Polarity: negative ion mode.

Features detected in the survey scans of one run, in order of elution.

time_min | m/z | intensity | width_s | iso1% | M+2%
1.21 | 767.042 | 5.1e0 | 3 | - | -
1.22 | 611.139 | 1.8e1 | 5 | 33 | -
1.22 | 507.860 | 4.1e0 | 4 | - | -
1.23 | 254.078 | 3.3e1 | 5 | - | -
1.23 | 128.032 | 2.0e1 | 7 | - | -
1.23 | 479.955 | 1.7e1 | 6 | - | -
1.23 | 276.974 | 8.1e0 | 5 | - | -
1.23 | 247.842 | 1.4e1 | 4 | - | -
1.24 | 361.993 | 1.1e1 | 3 | - | -
1.24 | 338.071 | 9.5e0 | 6 | - | -
1.24 | 494.923 | 8.1e0 | 6 | - | -
1.25 | 535.027 | 1.9e1 | 4 | - | -
1.26 | 378.034 | 3.6e1 | 4 | - | -
1.26 | 606.053 | 1.5e1 | 3 | - | -
1.27 | 159.892 | 6.1e0 | 2 | - | -
1.29 | 183.013 | 1.3e1 | 5 | - | -
1.29 | 477.925 | 1.2e1 | 5 | - | -
1.30 | 474.942 | 4.1e1 | 4 | - | -
1.30 | 898.977 | 3.2e1 | 2 | - | -
1.30 | 297.930 | 2.8e1 | 5 | - | -
1.30 | 152.892 | 2.3e1 | 6 | - | -
1.30 | 888.002 | 1.4e1 | 2 | - | -
1.30 | 505.999 | 1.1e1 | 3 | - | -
1.30 | 581.927 | 1.0e1 | 3 | - | -
1.30 | 523.942 | 8.1e0 | 4 | - | -
1.30 | 710.841 | 6.1e0 | 4 | - | -
1.31 | 259.012 | 4.3e1 | 2 | - | -
1.31 | 290.983 | 2.6e1 | 3 | - | -
1.31 | 769.065 | 2.0e1 | 4 | - | -
1.31 | 163.060 | 1.3e1 | 3 | - | -
1.31 | 226.874 | 1.0e1 | 6 | - | -
1.31 | 820.997 | 8.1e0 | 4 | - | -
1.31 | 112.988 | 7.1e0 | 4 | - | -
1.31 | 134.875 | 5.1e0 | 5 | - | -
1.32 | 554.908 | 1.2e1 | 5 | - | -
1.33 | 438.015 | 3.4e1 | 3 | - | -
1.33 | 145.015 | 1.0e1 | 7 | - | -
1.34 | 378.040 | 2.0e1 | 7 | - | -
1.34 | 474.933 | 1.5e1 | 3 | - | -
1.34 | 137.007 | 4.5e1 | 23 | - | -
1.34 | 116.927 | 3.2e1 | 19 | - | -
1.35 | 254.075 | 4.1e1 | 3 | - | -
1.35 | 341.105 | 2.7e1 | 10 | - | -
1.36 | 167.021 | 4.0e1 | 6 | - | -
1.37 | 210.092 | 1.7e1 | 4 | - | -
1.37 | 159.886 | 6.1e0 | 5 | - | -
1.37 | 122.892 | 5.1e0 | 2 | - | -
1.38 | 377.034 | 1.9e1 | 3 | - | -
1.39 | 617.949 | 1.5e1 | 7 | - | -
1.39 | 145.928 | 5.1e0 | 6 | - | -
1.40 | 137.008 | 4.6e1 | 16 | - | -
1.40 | 160.895 | 4.1e0 | 3 | - | -
1.41 | 494.926 | 7.9e0 | 5 | - | -
1.41 | 427.997 | 5.1e0 | 5 | - | -
1.42 | 381.992 | 1.8e1 | 3 | - | -
1.43 | 152.894 | 1.5e1 | 3 | - | -
1.43 | 211.079 | 1.2e1 | 4 | - | -
1.43 | 355.986 | 7.1e0 | 3 | - | -
1.43 | 160.895 | 4.1e0 | 3 | - | -
1.44 | 153.069 | 1.2e1 | 4 | - | -
1.44 | 742.982 | 7.1e0 | 9 | - | -
1.45 | 354.056 | 2.6e1 | 4 | - | -
1.45 | 689.063 | 2.0e1 | 3 | - | -
1.45 | 765.038 | 9.1e0 | 7 | - | -
1.45 | 499.107 | 7.1e0 | 4 | - | -
1.45 | 669.075 | 3.9e1 | 7 | 28 | -
1.45 | 328.056 | 3.1e1 | 7 | - | -
1.45 | 345.033 | 2.9e1 | 6 | - | -
1.45 | 653.120 | 1.5e1 | 6 | - | -
1.45 | 691.066 | 1.3e1 | 4 | - | -
1.45 | 185.061 | 9.3e0 | 5 | - | -
1.45 | 813.989 | 5.1e0 | 4 | - | -
1.46 | 308.072 | 5.2e1 | 5 | - | -
1.46 | 179.045 | 5.2e1 | 9 | - | -
1.46 | 360.992 | 4.7e1 | 7 | - | -
1.46 | 274.088 | 1.4e1 | 4 | - | -
1.46 | 166.099 | 9.6e0 | 6 | - | -
1.46 | 839.921 | 7.1e0 | 4 | - | -
1.47 | 315.000 | 3.9e1 | 8 | - | -
1.47 | 330.038 | 3.8e1 | 3 | - | -
1.47 | 177.032 | 1.6e1 | 4 | - | -
1.47 | 135.056 | 1.4e1 | 5 | - | -
1.47 | 722.006 | 1.0e1 | 4 | - | -
1.47 | 336.047 | 1.0e1 | 4 | - | -
1.48 | 273.094 | 3.3e1 | 4 | - | -
1.48 | 354.990 | 2.2e1 | 4 | - | -
1.48 | 232.944 | 1.8e1 | 4 | - | -
1.48 | 135.052 | 1.6e1 | 5 | - | -
1.48 | 551.016 | 8.4e0 | 6 | - | -
1.48 | 347.036 | 8.1e0 | 3 | - | -
1.48 | 102.050 | 4.1e0 | 3 | - | -
1.49 | 637.116 | 4.6e1 | 6 | - | -
1.49 | 707.035 | 1.8e1 | 4 | - | -
1.49 | 357.000 | 1.5e1 | 4 | - | -
1.49 | 145.063 | 1.1e1 | 7 | - | -
1.49 | 116.012 | 6.1e0 | 6 | - | -
1.49 | 476.898 | 5.1e0 | 4 | - | -
1.50 | 801.981 | 1.9e1 | 3 | - | -
1.50 | 146.046 | 1.5e1 | 5 | - | -
1.50 | 325.990 | 1.4e1 | 6 | - | -
1.50 | 323.016 | 8.8e0 | 5 | - | -
1.50 | 790.924 | 6.1e0 | 4 | - | -
1.51 | 160.009 | 4.4e1 | 3 | - | -
1.51 | 662.097 | 2.1e1 | 7 | - | -
1.51 | 424.013 | 1.7e1 | 3 | - | -
1.51 | 423.015 | 1.4e1 | 6 | - | -
1.51 | 431.942 | 8.1e0 | 4 | - | -
1.51 | 173.872 | 4.1e0 | 5 | - | -
1.51 | 617.959 | 1.1e1 | 5 | - | -
1.52 | 358.016 | 2.9e1 | 6 | - | -
1.52 | 111.011 | 8.1e0 | 5 | - | -
1.52 | 828.944 | 4.1e0 | 4 | - | -
1.53 | 297.117 | 9.1e0 | 5 | - | -
1.53 | 114.999 | 7.1e0 | 6 | - | -
1.54 | 592.975 | 2.1e1 | 5 | - | -
1.54 | 613.143 | 8.1e0 | 4 | - | -
1.54 | 914.231 | 6.1e0 | 5 | - | -
1.54 | 336.849 | 3.0e0 | 6 | - | -
1.56 | 377.034 | 1.3e1 | 6 | - | -
1.56 | 341.102 | 2.2e1 | 3 | - | -
1.56 | 112.989 | 7.1e0 | 9 | - | -
1.57 | 358.023 | 2.5e1 | 5 | - | -
1.57 | 423.041 | 7.1e0 | 4 | - | -
1.57 | 678.925 | 3.0e0 | 2 | - | -
1.58 | 116.926 | 2.5e1 | 11 | - | -
1.58 | 111.006 | 8.4e0 | 7 | - | -
1.58 | 345.905 | 5.1e0 | 4 | - | -
1.60 | 438.038 | 4.2e1 | 4 | - | -
1.60 | 102.952 | 1.5e1 | 3 | - | -
1.60 | 200.946 | 7.1e0 | 5 | - | -
1.61 | 665.041 | 5.9e0 | 6 | - | -
1.62 | 179.052 | 1.0e1 | 2 | - | -
1.62 | 612.140 | 1.3e1 | 7 | - | -
1.62 | 377.043 | 9.9e0 | 3 | - | -
1.63 | 152.897 | 1.8e1 | 6 | - | -
1.63 | 164.892 | 4.1e0 | 4 | - | -
1.65 | 617.982 | 7.1e0 | 4 | - | -
1.67 | 126.945 | 1.9e1 | 5 | - | -
1.67 | 329.928 | 1.2e1 | 4 | - | -
1.68 | 323.033 | 5.1e0 | 4 | - | -
1.70 | 196.955 | 5.6e1 | 6 | - | -
1.70 | 284.936 | 4.8e1 | 4 | - | -
1.70 | 400.939 | 2.4e1 | 3 | - | -
1.70 | 215.934 | 1.0e1 | 3 | - | -
1.70 | 257.938 | 7.1e0 | 4 | - | -
1.70 | 103.917 | 6.1e0 | 4 | - | -
1.71 | 422.025 | 5.4e1 | 8 | - | -
1.71 | 376.039 | 5.4e1 | 8 | - | -
1.71 | 284.930 | 4.3e1 | 5 | - | -
1.71 | 381.899 | 2.2e1 | 6 | - | -
1.71 | 221.898 | 1.9e1 | 6 | - | -
1.71 | 152.962 | 1.9e1 | 5 | - | -
1.71 | 151.959 | 1.5e1 | 6 | - | -
1.71 | 127.950 | 6.1e0 | 4 | - | -
1.72 | 445.939 | 4.9e1 | 4 | - | -
1.72 | 115.003 | 3.9e1 | 7 | - | -
1.72 | 565.049 | 3.8e1 | 4 | - | -
1.72 | 388.992 | 2.4e1 | 6 | - | -
1.72 | 355.943 | 2.1e1 | 4 | - | -
1.72 | 399.930 | 1.6e1 | 5 | - | -
1.72 | 424.021 | 1.5e1 | 5 | - | -
1.72 | 462.924 | 8.8e0 | 6 | - | -
1.72 | 151.029 | 1.4e1 | 8 | - | -
1.72 | 417.946 | 1.4e1 | 4 | - | -
1.72 | 253.969 | 1.1e1 | 6 | - | -
1.73 | 400.948 | 2.2e1 | 3 | - | -
1.74 | 227.930 | 4.1e0 | 4 | - | -
1.75 | 540.051 | 3.3e1 | 6 | - | -
1.75 | 195.949 | 1.8e1 | 2 | - | -
1.76 | 913.274 | 4.8e1 | 2 | - | -
1.77 | 117.927 | 4.1e0 | 7 | - | -
1.78 | 170.936 | 1.1e1 | 4 | - | -
1.78 | 631.181 | 5.5e1 | 5 | - | -
1.78 | 160.907 | 6.1e0 | 5 | - | -
1.79 | 102.956 | 4.1e0 | 6 | - | -
1.80 | 1045.301 | 2.4e1 | 3 | - | -
1.80 | 272.078 | 9.5e0 | 3 | - | -
1.81 | 156.894 | 5.1e0 | 5 | - | -
1.82 | 382.013 | 1.7e1 | 4 | - | -
1.82 | 665.050 | 1.7e1 | 5 | - | -
1.83 | 422.037 | 2.5e1 | 5 | - | -
1.83 | 565.043 | 2.6e1 | 9 | - | -
1.83 | 408.121 | 7.1e0 | 4 | - | -
1.84 | 120.995 | 1.5e1 | 6 | - | -
1.84 | 164.895 | 5.1e0 | 5 | - | -
1.85 | 341.114 | 1.4e1 | 6 | - | -
1.85 | 100.932 | 6.1e0 | 6 | - | -
1.86 | 101.027 | 4.1e0 | 7 | - | -
1.87 | 352.018 | 1.0e1 | 4 | - | -
1.87 | 160.886 | 7.1e0 | 6 | - | -
1.88 | 378.026 | 1.0e1 | 7 | - | -
1.89 | 180.066 | 4.9e1 | 3 | - | -
1.89 | 338.043 | 1.6e1 | 3 | - | -
1.89 | 102.949 | 1.5e1 | 7 | - | -
1.89 | 117.019 | 1.3e1 | 3 | - | -
1.89 | 800.959 | 7.1e0 | 5 | - | -
1.89 | 175.023 | 4.1e0 | 3 | - | -
1.89 | 635.104 | 4.2e1 | 3 | - | -
1.89 | 593.127 | 2.4e1 | 4 | - | -
1.89 | 150.042 | 2.4e1 | 4 | - | -
1.89 | 651.097 | 2.0e1 | 4 | - | -
1.89 | 359.994 | 1.6e1 | 3 | - | -
1.89 | 279.991 | 5.1e0 | 3 | - | -
1.90 | 376.032 | 3.3e1 | 9 | - | -
1.90 | 358.989 | 2.8e1 | 5 | - | -
1.90 | 272.087 | 2.5e1 | 4 | - | -
1.90 | 713.054 | 5.6e0 | 3 | - | -
1.91 | 555.068 | 8.7e0 | 6 | - | -
1.92 | 326.109 | 4.2e1 | 4 | - | -
1.92 | 100.040 | 1.1e1 | 3 | - | -
1.94 | 116.928 | 2.8e1 | 13 | - | -
1.94 | 358.983 | 1.3e1 | 6 | - | -
1.94 | 779.221 | 1.3e1 | 3 | - | -
1.94 | 173.872 | 6.1e0 | 6 | - | -
1.95 | 911.254 | 2.8e1 | 3 | - | -
1.95 | 568.075 | 1.4e1 | 4 | - | -
1.96 | 178.050 | 2.3e1 | 5 | - | -
1.96 | 183.015 | 1.4e1 | 4 | - | -
1.96 | 671.074 | 6.1e0 | 6 | - | -
1.96 | 160.894 | 5.1e0 | 3 | - | -
1.99 | 895.262 | 1.1e1 | 4 | - | -
1.99 | 143.043 | 9.1e0 | 5 | - | -
1.99 | 633.115 | 9.1e0 | 6 | - | -
1.99 | 535.014 | 6.1e0 | 3 | - | -
1.99 | 134.984 | 4.6e0 | 4 | - | -
2.00 | 479.052 | 1.1e1 | 3 | - | -
2.00 | 102.950 | 1.5e1 | 6 | - | -
2.00 | 698.103 | 8.1e0 | 8 | - | -
2.01 | 540.054 | 6.1e0 | 7 | - | -
2.01 | 146.941 | 4.9e0 | 4 | - | -
2.01 | 783.143 | 3.0e0 | 6 | - | -
2.02 | 1007.276 | 2.0e1 | 3 | - | -
2.02 | 161.046 | 1.3e1 | 9 | - | -
2.03 | 666.056 | 2.1e1 | 4 | - | -
2.03 | 1161.360 | 9.1e0 | 6 | - | -
2.04 | 613.140 | 3.8e1 | 3 | - | -
2.04 | 114.055 | 3.1e1 | 3 | - | -
2.04 | 272.094 | 7.1e0 | 4 | - | -
2.04 | 1314.906 | 5.1e0 | 3 | - | -
2.05 | 162.056 | 5.3e1 | 4 | - | -
2.05 | 483.114 | 4.9e1 | 3 | - | -
2.05 | 133.050 | 2.8e1 | 4 | - | -
2.05 | 686.180 | 2.7e1 | 4 | - | -
2.05 | 217.995 | 2.1e1 | 3 | - | -
2.05 | 313.949 | 1.3e1 | 3 | - | -
2.05 | 103.918 | 1.0e1 | 10 | - | -
2.05 | 1314.406 | 8.1e0 | 4 | - | -
2.05 | 424.030 | 7.1e0 | 4 | - | -
2.05 | 113.023 | 1.3e1 | 15 | - | -
2.05 | 635.109 | 7.1e0 | 3 | - | -
2.06 | 130.085 | 2.5e1 | 4 | - | -
2.06 | 440.024 | 5.1e0 | 4 | - | -
2.06 | 159.886 | 4.1e0 | 6 | - | -
2.07 | 130.089 | 1.6e1 | 4 | - | -
2.08 | 306.063 | 1.9e1 | 7 | - | -
2.09 | 137.008 | 5.3e1 | 32 | - | -
2.10 | 183.013 | 1.8e1 | 6 | - | -
2.11 | 173.873 | 6.1e0 | 4 | - | -
2.11 | 116.926 | 2.7e1 | 5 | - | -
2.11 | 1232.379 | 8.1e0 | 4 | - | -
2.11 | 1079.340 | 8.1e0 | 5 | - | -
2.12 | 376.036 | 2.7e1 | 13 | - | -
2.13 | 1538.935 | 5.1e0 | 4 | - | -
2.13 | 1386.395 | 5.1e0 | 5 | - | -
2.15 | 118.993 | 8.1e0 | 3 | - | -
2.18 | 119.033 | 6.1e0 | 4 | - | -
2.18 | 162.897 | 6.1e0 | 4 | - | -
2.20 | 612.136 | 2.5e1 | 17 | - | -
2.20 | 565.040 | 1.7e1 | 11 | - | -
2.22 | 447.989 | 1.6e1 | 3 | - | -
2.22 | 101.021 | 8.1e0 | 4 | - | -
2.22 | 157.080 | 7.1e0 | 4 | - | -
2.22 | 141.018 | 1.0e1 | 3 | - | -
2.23 | 135.043 | 1.1e1 | 2 | - | -
2.23 | 307.070 | 5.1e0 | 4 | - | -
2.24 | 183.010 | 9.1e0 | 5 | - | -
2.24 | 666.063 | 4.1e0 | 3 | - | -
2.25 | 151.036 | 1.4e1 | 4 | - | -
2.25 | 333.083 | 7.1e0 | 4 | - | -
2.25 | 128.934 | 4.1e0 | 4 | - | -
2.26 | 137.007 | 4.2e1 | 3 | - | -
2.26 | 341.104 | 1.4e1 | 8 | - | -
2.28 | 103.922 | 1.3e1 | 3 | - | -
2.30 | 325.109 | 3.3e1 | 3 | - | -
2.30 | 613.134 | 1.6e1 | 11 | - | -
2.31 | 161.043 | 1.6e1 | 7 | - | -
2.33 | 134.868 | 5.6e0 | 6 | - | -
2.35 | 306.071 | 1.6e1 | 6 | - | -
2.35 | 613.149 | 1.3e1 | 4 | - | -
2.36 | 103.920 | 1.4e1 | 4 | - | -
2.36 | 183.010 | 1.3e1 | 4 | - | -
2.36 | 173.865 | 6.7e0 | 4 | - | -
2.37 | 403.058 | 2.3e1 | 3 | - | -
2.38 | 418.079 | 2.0e1 | 3 | - | -
2.39 | 206.967 | 1.1e1 | 4 | - | -
2.40 | 565.039 | 2.3e1 | 4 | - | -
2.40 | 270.859 | 8.3e0 | 4 | - | -
2.41 | 502.029 | 5.6e1 | 3 | - | -
2.41 | 180.064 | 4.2e1 | 4 | - | -
2.41 | 279.988 | 3.0e1 | 4 | - | -
2.42 | 277.973 | 2.1e1 | 3 | - | -
2.42 | 246.034 | 1.6e1 | 3 | - | -
2.42 | 278.984 | 1.2e1 | 2 | - | -
2.43 | 183.013 | 1.5e1 | 4 | - | -
2.43 | 174.869 | 5.1e0 | 5 | - | -
2.45 | 116.927 | 3.4e1 | 25 | - | -
2.46 | 161.042 | 3.2e1 | 4 | - | -
2.46 | 508.093 | 2.0e1 | 3 | - | -
2.47 | 502.916 | 8.1e0 | 2 | - | -
2.48 | 612.147 | 1.5e1 | 5 | - | -
2.48 | 146.932 | 5.2e0 | 5 | - | -
2.49 | 103.921 | 1.2e1 | 5 | - | -
2.49 | 206.973 | 1.0e1 | 4 | - | -
2.49 | 118.992 | 4.1e0 | 4 | - | -
2.52 | 611.143 | 4.5e1 | 5 | - | -
2.55 | 137.008 | 4.5e1 | 16 | - | -
2.55 | 125.022 | 1.1e1 | 3 | - | -
2.57 | 248.849 | 4.5e1 | 3 | - | -
2.57 | 152.895 | 3.6e1 | 4 | - | -
2.57 | 475.990 | 2.1e1 | 4 | - | -
2.57 | 625.024 | 2.0e1 | 3 | - | -
2.57 | 511.034 | 1.1e1 | 4 | - | -
2.57 | 1018.180 | 1.0e1 | 3 | - | -
2.57 | 176.032 | 9.1e0 | 3 | - | -
2.57 | 574.923 | 6.1e0 | 6 | - | -
2.58 | 274.989 | 5.2e1 | 3 | - | -
2.58 | 378.992 | 3.1e1 | 4 | - | -
2.58 | 733.112 | 3.1e1 | 2 | - | -
2.58 | 838.017 | 2.4e1 | 3 | - | -
2.58 | 493.025 | 2.3e1 | 6 | - | -
2.58 | 425.013 | 1.8e1 | 3 | - | -
2.58 | 494.923 | 1.4e1 | 4 | - | -
2.58 | 631.891 | 9.1e0 | 4 | - | -
2.59 | 505.943 | 5.5e1 | 2 | - | -
2.59 | 461.033 | 2.6e1 | 5 | - | -
2.59 | 1290.034 | 1.2e1 | 3 | - | -
2.59 | 406.338 | 9.9e0 | 3 | - | -
2.59 | 449.990 | 7.1e0 | 4 | - | -
2.60 | 458.938 | 3.9e1 | 2 | - | -
2.60 | 467.969 | 1.5e1 | 2 | - | -
2.62 | 103.919 | 8.1e0 | 6 | - | -
2.63 | 612.153 | 8.1e0 | 6 | - | -
2.64 | 134.863 | 6.1e0 | 4 | - | -
2.64 | 118.987 | 4.1e0 | 4 | - | -
2.65 | 102.946 | 2.0e1 | 8 | - | -
2.66 | 153.017 | 3.9e1 | 3 | - | -
2.66 | 152.010 | 2.9e1 | 3 | - | -
2.66 | 114.054 | 1.5e1 | 3 | - | -
2.66 | 317.076 | 4.7e1 | 2 | - | -
2.66 | 459.995 | 3.6e1 | 2 | - | -
2.66 | 183.011 | 2.0e1 | 9 | - | -
2.66 | 108.021 | 1.2e1 | 3 | - | -
2.66 | 404.961 | 1.1e1 | 5 | - | -
2.67 | 588.036 | 4.0e1 | 2 | - | -
2.67 | 441.930 | 1.9e1 | 2 | - | -
2.67 | 467.012 | 1.7e1 | 6 | - | -
2.69 | 547.127 | 1.1e1 | 3 | - | -
2.71 | 146.942 | 7.1e0 | 6 | - | -
2.71 | 146.081 | 1.5e1 | 2 | - | -
2.72 | 271.013 | 2.4e1 | 3 | - | -
2.72 | 190.928 | 5.1e0 | 5 | - | -
2.73 | 102.951 | 1.9e1 | 6 | - | -
2.73 | 112.988 | 4.1e0 | 3 | - | -
2.74 | 100.933 | 5.6e0 | 7 | - | -
2.76 | 508.089 | 1.1e1 | 3 | - | -
2.76 | 195.971 | 7.1e0 | 5 | - | -
2.76 | 137.008 | 5.6e1 | 43 | - | -
2.76 | 477.026 | 1.4e1 | 5 | - | -
2.77 | 236.971 | 2.1e1 | 3 | - | -
2.77 | 315.065 | 1.7e1 | 3 | - | -
2.79 | 611.149 | 2.8e1 | 4 | - | -
2.80 | 162.983 | 9.1e0 | 3 | - | -
2.81 | 115.917 | 5.1e0 | 4 | - | -
2.83 | 385.936 | 3.2e1 | 3 | - | -
2.83 | 451.047 | 2.2e1 | 3 | - | -
2.85 | 183.019 | 1.7e1 | 7 | - | -
2.87 | 414.089 | 4.4e1 | 4 | - | -
2.88 | 152.894 | 9.1e0 | 5 | - | -
2.89 | 768.132 | 3.0e0 | 4 | - | -
2.91 | 102.945 | 1.5e1 | 6 | - | -
2.93 | 338.089 | 1.2e1 | 3 | - | -
2.93 | 206.972 | 8.1e0 | 6 | - | -
2.93 | 134.990 | 7.6e0 | 5 | - | -
2.93 | 600.080 | 6.1e0 | 5 | - | -
2.93 | 666.040 | 3.0e0 | 4 | - | -
2.94 | 463.043 | 4.9e1 | 4 | - | -
2.95 | 464.061 | 1.0e1 | 4 | - | -
2.95 | 145.932 | 8.1e0 | 12 | - | -
2.95 | 117.926 | 4.1e0 | 6 | - | -
2.96 | 780.110 | 1.2e1 | 3 | - | -
2.96 | 128.927 | 7.1e0 | 3 | - | -
2.97 | 173.869 | 7.7e0 | 9 | - | -
2.97 | 165.016 | 3.0e0 | 5 | - | -
2.98 | 152.900 | 8.1e0 | 3 | - | -
2.98 | 406.024 | 1.7e1 | 4 | - | -
2.99 | 158.974 | 2.2e1 | 3 | - | -
2.99 | 478.096 | 1.3e1 | 4 | - | -
3.00 | 262.849 | 5.4e0 | 4 | - | -
3.01 | 229.016 | 6.4e0 | 8 | - | -
3.02 | 644.174 | 4.1e0 | 3 | - | -
